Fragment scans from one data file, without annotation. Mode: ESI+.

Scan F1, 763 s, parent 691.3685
105.070 = 296; 106.074 = 179; 165.090 = 168; 177.115 = 194; 420.254 = 333; 568.333 = 209; 621.424 = 179; 672.403 = 168; 689.421 = 40; 691.364 = 878; 691.368 = 274; 691.372 = 999; 691.377 = 326

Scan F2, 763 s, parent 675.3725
142.059 = 65; 142.940 = 78; 177.054 = 83; 542.055 = 25; 555.392 = 47; 661.596 = 84; 663.211 = 23; 673.379 = 49; 673.399 = 43; 673.436 = 65; 675.369 = 304; 675.377 = 999; 675.381 = 432

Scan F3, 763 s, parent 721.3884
105.070 = 166; 107.968 = 120; 151.078 = 129; 157.090 = 150; 315.708 = 142; 395.133 = 48; 407.157 = 124; 431.197 = 61; 610.041 = 89; 719.280 = 24; 719.424 = 37; 719.789 = 196; 721.388 = 286; 721.392 = 417; 721.396 = 999

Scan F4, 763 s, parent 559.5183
99.047 = 55; 102.872 = 29; 283.104 = 7; 515.465 = 45; 523.468 = 31; 542.390 = 38; 559.515 = 266; 559.518 = 999; 559.522 = 486; 559.526 = 444

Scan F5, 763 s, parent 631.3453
118.076 = 71; 125.896 = 28; 130.159 = 28; 142.938 = 52; 177.127 = 132; 190.134 = 143; 263.173 = 66; 267.195 = 69; 475.241 = 14; 476.234 = 62; 597.325 = 36; 615.318 = 44; 629.359 = 62; 631.339 = 132; 631.343 = 424; 631.347 = 999; 631.351 = 757

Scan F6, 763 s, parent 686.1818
223.061 = 316; 223.064 = 449; 223.066 = 275; 225.048 = 212; 297.083 = 302; 297.086 = 216; 299.075 = 169; 355.070 = 383; 355.076 = 188; 356.071 = 385; 371.100 = 430; 371.103 = 732; 371.106 = 296; 371.109 = 306; 372.105 = 255; 373.100 = 202; 429.083 = 184; 448.104 = 251; 686.176 = 204; 686.180 = 351; 686.184 = 746; 686.188 = 999

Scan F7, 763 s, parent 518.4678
136.114 = 99; 198.151 = 59; 198.155 = 82; 211.185 = 194; 271.326 = 98; 400.280 = 55; 474.191 = 91; 516.452 = 75; 518.461 = 127; 518.465 = 173; 518.469 = 999; 518.472 = 990

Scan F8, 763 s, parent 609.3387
121.064 = 5; 306.178 = 5; 609.339 = 386; 609.342 = 999; 609.346 = 418

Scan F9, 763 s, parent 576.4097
121.066 = 163; 133.087 = 221; 134.049 = 124; 147.067 = 128; 150.056 = 111; 165.096 = 172; 321.190 = 93; 341.157 = 97; 341.192 = 185; 348.189 = 115; 395.300 = 126; 469.235 = 157; 492.285 = 95; 500.277 = 124; 559.380 = 132; 559.384 = 99; 559.388 = 312; 559.391 = 261; 560.390 = 128; 576.409 = 170; 576.412 = 999; 576.416 = 442

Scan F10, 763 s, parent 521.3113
124.105 = 82; 387.139 = 63; 441.263 = 41; 441.356 = 613; 441.359 = 999; 441.376 = 144; 442.363 = 309; 442.369 = 66; 442.373 = 76; 444.789 = 48; 504.389 = 97; 521.312 = 135; 521.315 = 107

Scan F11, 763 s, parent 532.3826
121.068 = 258; 122.069 = 140; 147.094 = 129; 149.098 = 124; 163.117 = 117; 177.129 = 130; 189.164 = 187; 277.217 = 109; 360.213 = 104; 403.232 = 464; 403.235 = 164; 435.368 = 112; 515.354 = 296; 515.357 = 476; 515.361 = 288; 515.368 = 118; 515.372 = 156; 515.379 = 113; 516.362 = 207; 516.366 = 183; 532.385 = 999; 532.389 = 933

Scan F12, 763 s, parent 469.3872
95.093 = 231; 130.164 = 193; 198.189 = 115; 237.199 = 207; 247.136 = 140; 419.348 = 223; 427.343 = 75; 429.142 = 172; 469.386 = 867; 469.389 = 999

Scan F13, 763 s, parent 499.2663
102.128 = 153; 102.130 = 128; 109.098 = 23; 130.161 = 89; 142.938 = 188; 199.167 = 56; 221.140 = 111; 263.168 = 120; 309.194 = 116; 327.199 = 91; 400.258 = 109; 400.264 = 66; 437.348 = 89; 481.372 = 427; 482.375 = 89; 499.263 = 999; 499.266 = 477; 499.270 = 719; 499.273 = 394

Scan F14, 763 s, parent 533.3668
367.192 = 104; 465.249 = 44; 494.107 = 124; 533.363 = 213; 533.367 = 527; 533.370 = 999; 533.374 = 336

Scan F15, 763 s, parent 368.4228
198.189 = 100; 338.343 = 52; 368.426 = 999

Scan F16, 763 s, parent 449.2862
97.068 = 63; 98.037 = 70; 111.043 = 32; 111.044 = 46; 156.080 = 43; 173.123 = 30; 216.095 = 81; 335.142 = 41; 350.129 = 11; 367.195 = 20; 414.257 = 24; 417.183 = 60; 417.189 = 62; 422.084 = 72; 433.306 = 28; 449.283 = 130; 449.286 = 267; 449.289 = 999; 449.293 = 842

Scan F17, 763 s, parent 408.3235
97.102 = 71; 98.084 = 74; 107.090 = 63; 109.101 = 47; 120.056 = 71; 142.059 = 52; 145.121 = 66; 198.146 = 64; 198.149 = 78; 198.153 = 163; 198.155 = 55; 211.180 = 78; 211.185 = 76; 211.187 = 45; 212.190 = 65; 367.074 = 48; 367.192 = 49; 390.305 = 52; 408.319 = 135; 408.322 = 708; 408.325 = 999; 408.328 = 491

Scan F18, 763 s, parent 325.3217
96.091 = 258; 97.102 = 269; 192.188 = 100; 282.315 = 147; 282.320 = 100; 282.323 = 118; 283.317 = 247; 325.321 = 317; 325.324 = 413; 325.326 = 999

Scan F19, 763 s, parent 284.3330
284.297 = 50; 284.331 = 327; 284.334 = 999; 284.337 = 929; 284.339 = 200

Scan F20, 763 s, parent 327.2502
95.091 = 484; 178.166 = 749; 281.262 = 999

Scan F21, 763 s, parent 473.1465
107.967 = 106; 107.968 = 85; 123.945 = 82; 132.996 = 87; 168.897 = 76; 243.027 = 40; 252.905 = 72; 260.932 = 116; 279.061 = 109; 388.807 = 56; 390.832 = 29; 471.164 = 84; 471.168 = 69; 471.171 = 138; 473.149 = 546; 473.152 = 999

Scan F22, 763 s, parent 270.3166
186.224 = 20; 186.226 = 10; 270.317 = 136; 270.319 = 999

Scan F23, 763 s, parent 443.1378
99.008 = 80; 106.953 = 77; 107.968 = 55; 107.970 = 70; 114.032 = 51; 144.045 = 63; 147.011 = 62; 174.053 = 63; 214.836 = 26; 220.926 = 52; 274.882 = 32; 276.882 = 52; 308.897 = 57; 310.902 = 54; 356.960 = 84; 441.157 = 61; 443.134 = 331; 443.137 = 469; 443.141 = 999

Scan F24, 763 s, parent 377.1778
96.922 = 27; 155.070 = 52; 184.891 = 69; 184.982 = 41; 241.072 = 48; 260.947 = 60; 293.897 = 128; 294.900 = 64; 303.147 = 114; 361.116 = 26; 377.180 = 999; 377.183 = 693

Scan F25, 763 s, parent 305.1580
107.970 = 25; 244.977 = 38; 273.098 = 41; 305.159 = 999

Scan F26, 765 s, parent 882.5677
101.063 = 268; 101.064 = 132; 107.968 = 136; 108.095 = 264; 176.105 = 238; 193.134 = 200; 199.135 = 140; 217.107 = 999; 217.109 = 255; 255.233 = 238; 425.291 = 51; 515.347 = 166; 747.485 = 42; 788.600 = 153; 800.574 = 145

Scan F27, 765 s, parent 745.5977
199.138 = 25; 200.238 = 69; 215.125 = 58; 227.132 = 57; 270.278 = 23; 270.322 = 55; 270.324 = 107; 392.221 = 45; 489.366 = 62; 694.084 = 22; 697.586 = 32; 743.619 = 47; 743.709 = 21; 745.590 = 180; 745.594 = 479; 745.598 = 217; 745.602 = 999; 745.607 = 387

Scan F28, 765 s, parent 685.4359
109.103 = 64; 165.167 = 79; 669.493 = 84; 685.427 = 315; 685.439 = 999; 685.443 = 552

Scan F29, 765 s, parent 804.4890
101.061 = 71; 105.070 = 550; 105.072 = 837; 106.074 = 78; 117.093 = 79; 121.068 = 79; 131.087 = 251; 133.085 = 140; 133.087 = 250; 133.089 = 226; 147.082 = 123; 175.099 = 72; 191.107 = 104; 223.156 = 75; 469.334 = 83; 639.365 = 109; 741.281 = 81; 804.482 = 346; 804.486 = 999; 804.491 = 614; 804.495 = 324; 804.500 = 201

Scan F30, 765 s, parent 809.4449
107.087 = 238; 609.339 = 122; 807.497 = 196; 809.442 = 539; 809.451 = 999

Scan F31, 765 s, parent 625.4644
125.061 = 475; 130.161 = 449; 228.220 = 253; 625.465 = 999; 625.472 = 777

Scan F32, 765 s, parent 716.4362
105.069 = 161; 105.070 = 999; 105.072 = 888; 131.087 = 62; 133.087 = 119; 133.089 = 102; 133.092 = 99; 134.090 = 71; 147.080 = 69; 147.082 = 60; 149.100 = 81; 211.134 = 55; 221.140 = 60; 370.245 = 68; 373.222 = 72; 580.057 = 59; 699.402 = 154; 699.415 = 107; 716.431 = 123; 716.435 = 204; 716.439 = 430; 716.443 = 206

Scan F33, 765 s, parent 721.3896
99.081 = 62; 125.061 = 59; 133.087 = 91; 199.100 = 78; 385.183 = 60; 457.324 = 86; 500.273 = 43; 509.541 = 105; 533.144 = 56; 573.317 = 84; 707.412 = 72; 716.443 = 101; 718.454 = 58; 719.378 = 71; 719.399 = 50; 719.428 = 58; 719.454 = 70; 719.458 = 64; 721.384 = 546; 721.388 = 252; 721.392 = 400; 721.396 = 999

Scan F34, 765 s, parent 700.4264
103.076 = 175; 105.069 = 157; 105.070 = 588; 105.072 = 282; 105.074 = 127; 105.075 = 127; 121.066 = 327; 121.068 = 204; 123.072 = 146; 133.089 = 125; 134.097 = 166; 169.104 = 144; 205.141 = 151; 499.277 = 123; 631.347 = 112; 657.011 = 121; 698.400 = 168; 700.418 = 159; 700.423 = 246; 700.427 = 364; 700.431 = 999; 700.435 = 430

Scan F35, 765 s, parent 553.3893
95.087 = 46; 118.124 = 41; 139.113 = 29; 200.241 = 33; 297.287 = 43; 299.299 = 36; 312.171 = 44; 313.180 = 20; 313.183 = 44; 313.186 = 58; 313.189 = 29; 314.221 = 46; 315.180 = 33; 455.248 = 18; 535.456 = 6; 535.471 = 15; 553.386 = 200; 553.390 = 999; 553.394 = 549; 553.397 = 469

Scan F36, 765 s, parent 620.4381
107.051 = 227; 112.051 = 127; 121.069 = 118; 122.069 = 155; 133.089 = 182; 135.008 = 116; 147.080 = 129; 217.128 = 118; 345.135 = 92; 425.180 = 143; 453.177 = 100; 453.230 = 102; 453.261 = 147; 485.357 = 90; 540.224 = 125; 603.408 = 90; 604.422 = 121; 618.426 = 131; 620.432 = 474; 620.436 = 999; 620.440 = 545; 620.444 = 409

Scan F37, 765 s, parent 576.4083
95.051 = 91; 114.140 = 104; 121.064 = 101; 121.068 = 88; 135.083 = 145; 147.080 = 91; 149.134 = 84; 161.098 = 77; 165.094 = 83; 177.117 = 74; 287.163 = 69; 411.127 = 70; 479.398 = 73; 497.432 = 74; 559.380 = 97; 559.388 = 99; 559.391 = 194; 574.430 = 73; 576.401 = 128; 576.409 = 271; 576.412 = 457; 576.416 = 999

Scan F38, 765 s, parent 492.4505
121.069 = 81; 149.028 = 75; 154.125 = 49; 171.124 = 153; 198.149 = 159; 198.155 = 108; 211.185 = 157; 211.187 = 79; 242.288 = 72; 358.215 = 21; 404.381 = 37; 407.281 = 79; 428.154 = 40; 453.335 = 136; 475.303 = 61; 475.434 = 136; 475.444 = 56; 477.286 = 59; 492.447 = 206; 492.450 = 348; 492.454 = 819; 492.457 = 999

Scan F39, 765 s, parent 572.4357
101.064 = 133; 133.089 = 256; 141.162 = 97; 142.942 = 102; 173.081 = 130; 177.117 = 216; 368.198 = 97; 415.258 = 241; 421.230 = 135; 421.233 = 230; 422.236 = 248; 446.100 = 97; 555.403 = 103; 555.410 = 137; 555.414 = 108; 555.418 = 180; 555.425 = 102; 556.409 = 194; 556.428 = 92; 570.403 = 103; 572.439 = 999; 572.443 = 222

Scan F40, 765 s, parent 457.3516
119.087 = 71; 121.066 = 10; 149.134 = 58; 150.070 = 64; 165.090 = 55; 210.233 = 23; 315.183 = 52; 371.155 = 68; 371.161 = 51; 372.166 = 53; 417.205 = 47; 440.354 = 11; 441.326 = 18; 441.422 = 9; 442.339 = 65; 457.347 = 170; 457.351 = 999; 457.354 = 681

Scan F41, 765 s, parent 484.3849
133.085 = 339; 133.087 = 207; 142.942 = 278; 177.115 = 368; 229.216 = 246; 327.193 = 310; 327.205 = 475; 327.208 = 820; 425.141 = 235; 425.196 = 235; 429.210 = 207; 467.358 = 810; 467.361 = 999; 467.364 = 364; 467.368 = 243; 467.371 = 353; 468.359 = 375; 468.366 = 235; 468.369 = 264; 484.383 = 706; 484.386 = 564; 484.390 = 239

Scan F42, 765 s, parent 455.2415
131.075 = 63; 142.940 = 189; 142.942 = 208; 142.943 = 73; 142.951 = 40; 321.150 = 117; 340.165 = 69; 403.248 = 42; 409.312 = 58; 413.103 = 69; 413.212 = 35; 436.394 = 56; 438.353 = 90; 455.238 = 131; 455.241 = 752; 455.244 = 999; 455.248 = 306

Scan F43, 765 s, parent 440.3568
133.089 = 311; 134.093 = 334; 141.164 = 244; 177.113 = 448; 239.147 = 185; 283.171 = 319; 283.173 = 287; 283.176 = 256; 283.179 = 999; 283.181 = 291; 284.185 = 189; 383.194 = 201; 409.111 = 303; 423.331 = 716; 423.334 = 488; 423.338 = 830; 423.344 = 208; 423.351 = 205; 424.333 = 189; 424.340 = 456; 424.356 = 295; 440.361 = 315

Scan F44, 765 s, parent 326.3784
326.348 = 24; 326.373 = 128; 326.376 = 155; 326.379 = 999; 326.382 = 812; 326.385 = 724

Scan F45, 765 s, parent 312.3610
102.089 = 10; 312.361 = 439; 312.364 = 999

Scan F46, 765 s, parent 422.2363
221.057 = 999; 321.144 = 436; 321.167 = 485; 381.168 = 277; 393.213 = 366; 422.233 = 594; 422.236 = 604

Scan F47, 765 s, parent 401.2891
102.101 = 56; 104.136 = 74; 167.088 = 40; 199.075 = 40; 211.187 = 52; 298.793 = 22; 299.168 = 25; 300.163 = 92; 300.172 = 109; 300.174 = 75; 301.169 = 61; 301.172 = 110; 303.182 = 35; 359.203 = 17; 360.327 = 37; 378.230 = 41; 401.286 = 415; 401.289 = 999; 401.292 = 710

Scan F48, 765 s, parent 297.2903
95.105 = 451; 186.118 = 60; 186.222 = 391; 186.224 = 999; 186.226 = 288; 200.245 = 478; 297.290 = 168

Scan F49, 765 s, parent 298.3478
101.039 = 51; 140.148 = 43; 186.222 = 40; 186.224 = 94; 254.282 = 51; 254.284 = 46; 254.289 = 29; 280.264 = 57; 298.348 = 999; 298.351 = 893

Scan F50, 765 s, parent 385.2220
249.072 = 127; 270.322 = 77; 296.974 = 91; 313.166 = 26; 345.147 = 40; 369.176 = 146; 385.217 = 137; 385.220 = 999; 385.223 = 579; 385.226 = 267

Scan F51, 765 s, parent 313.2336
273.075 = 59; 313.236 = 999

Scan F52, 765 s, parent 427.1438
107.970 = 229; 107.977 = 328; 127.039 = 194; 214.880 = 343; 216.925 = 323; 218.854 = 303; 244.826 = 283; 427.141 = 542; 427.147 = 999

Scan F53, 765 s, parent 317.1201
98.963 = 116; 126.968 = 255; 126.970 = 299; 133.929 = 91; 133.932 = 466; 133.936 = 116; 135.928 = 306; 161.845 = 122; 181.949 = 103; 220.839 = 110; 233.857 = 470; 233.859 = 723; 233.862 = 396; 234.858 = 139; 235.855 = 348; 235.857 = 584; 235.976 = 110; 251.853 = 148; 275.889 = 97; 317.119 = 162; 317.122 = 129; 317.124 = 999

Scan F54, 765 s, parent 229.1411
229.142 = 999; 229.144 = 175; 229.147 = 259

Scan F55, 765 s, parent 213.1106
98.098 = 987; 145.077 = 511; 155.120 = 139; 176.119 = 836; 176.123 = 847; 213.111 = 999; 213.114 = 720

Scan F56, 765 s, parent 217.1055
135.930 = 82; 217.105 = 468; 217.107 = 999; 217.109 = 878

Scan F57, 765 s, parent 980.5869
105.069 = 190; 105.070 = 170; 105.072 = 109; 105.074 = 272; 123.941 = 192; 131.071 = 153; 131.089 = 177; 133.089 = 999; 149.096 = 195; 149.100 = 173; 161.121 = 107; 199.140 = 112; 439.877 = 153; 450.845 = 126; 545.109 = 146; 553.386 = 153; 802.386 = 129; 978.449 = 105; 978.646 = 151; 978.775 = 180; 980.590 = 219; 980.595 = 109

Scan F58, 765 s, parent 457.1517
175.960 = 456; 184.887 = 55; 394.942 = 357; 457.151 = 230; 457.155 = 999; 457.158 = 697

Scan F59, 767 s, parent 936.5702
105.069 = 377; 105.070 = 629; 105.072 = 517; 107.968 = 180; 129.074 = 176; 131.073 = 295; 132.088 = 241; 133.087 = 293; 133.089 = 334; 133.096 = 232; 133.103 = 221; 134.092 = 282; 149.100 = 160; 158.963 = 167; 177.117 = 194; 199.135 = 277; 934.534 = 160; 936.564 = 564; 936.569 = 999; 936.574 = 253; 936.579 = 442; 936.584 = 647

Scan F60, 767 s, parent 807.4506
177.115 = 106; 433.355 = 131; 543.439 = 124; 570.385 = 188; 585.359 = 86; 649.519 = 70; 788.498 = 102; 791.478 = 70; 793.632 = 84; 805.509 = 201; 805.616 = 81; 807.443 = 330; 807.452 = 999; 807.461 = 780

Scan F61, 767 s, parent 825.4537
109.103 = 119; 127.039 = 124; 155.069 = 216; 182.894 = 142; 213.116 = 119; 377.898 = 96; 417.948 = 114; 530.458 = 107; 638.435 = 78; 692.382 = 79; 710.323 = 87; 788.640 = 73; 822.601 = 87; 823.417 = 135; 823.449 = 999; 823.535 = 89; 825.445 = 155; 825.459 = 913

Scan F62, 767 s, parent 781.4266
779.401 = 306; 779.436 = 328; 781.423 = 774; 781.436 = 999

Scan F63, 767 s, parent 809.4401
102.101 = 50; 117.091 = 54; 133.087 = 47; 133.089 = 50; 507.146 = 58; 549.371 = 47; 658.284 = 45; 675.373 = 41; 703.391 = 75; 763.438 = 52; 779.406 = 47; 800.462 = 47; 804.491 = 64; 804.495 = 94; 805.500 = 72; 806.496 = 79; 806.500 = 40; 807.331 = 43; 809.438 = 301; 809.442 = 408; 809.447 = 999; 809.451 = 207

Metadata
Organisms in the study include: Penicillium atramentosum, Vibrio cholerae O1 biovar El Tor
MS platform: timsTOF fleX
Study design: Raw timsTOF fleX data were converted to open formats (mzML, imzML) with the TIMSCONVERT workflow to preserve ion mobility data. Samples include extracts from Penicillium atramentosum and Vibrio cholerae, alongside a methanol solvent control.
Preparation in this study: LC-TIMS-MS/MS and MALDI-TIMS-qTOF imaging on a timsTOF fleX; samples at 1 mg/mL in methanol.
Sample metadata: method: timsTOF fleX
Dataset: TIMSCONVERT Raw Data LC-TIMS-MS/MS MALDI-TIMS-qTOF-DD MAALDI-TIMS-qTOF-IMS
Keywords: timsconvert, penicillium, vibrio cholerae
Repository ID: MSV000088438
